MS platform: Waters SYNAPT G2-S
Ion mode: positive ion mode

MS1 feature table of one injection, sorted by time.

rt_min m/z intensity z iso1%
12.16 178.134 2.8e2 - -
12.16 182.191 2.5e2 - -
12.16 308.206 2.2e2 - -
12.16 231.133 2.0e2 - -
12.16 235.168 1.9e2 - -
12.16 183.094 1.8e2 - -
12.16 141.102 1.6e2 - -
12.16 311.926 1.5e2 - -
12.24 172.112 3.2e2 - -
12.24 335.222 1.8e2 - -
12.29 251.126 4.0e2 - -
12.29 164.119 3.8e2 - -
12.29 745.594 3.1e2 - -
12.29 195.121 2.4e2 - -
12.29 293.208 2.3e2 - -
12.29 153.067 1.5e2 - -
12.29 128.083 1.4e2 - -
12.35 331.224 3.5e2 - -
12.35 149.108 3.0e2 - -
12.43 467.203 1.1e3 - -
12.43 133.076 3.5e2 - -
12.43 188.129 2.3e2 - -
12.43 257.100 2.1e2 - -
12.43 178.159 2.1e2 - -
12.43 172.152 1.7e2 - -
12.43 295.149 1.7e2 - -
12.43 363.248 1.6e2 - -
12.43 149.071 1.4e2 - -
12.48 684.208 7.3e2 - -
12.48 337.107 3.6e2 - -
12.48 123.099 3.1e2 - -
12.48 302.078 2.8e2 - -
12.48 126.087 2.5e2 - -
12.48 305.154 2.2e2 - -
12.48 130.159 2.0e2 - -
12.48 259.094 1.6e2 - -
12.48 299.146 1.6e2 - -
12.48 116.053 1.6e2 - -
12.56 185.115 8.7e2 - -
12.56 331.211 7.0e2 - -
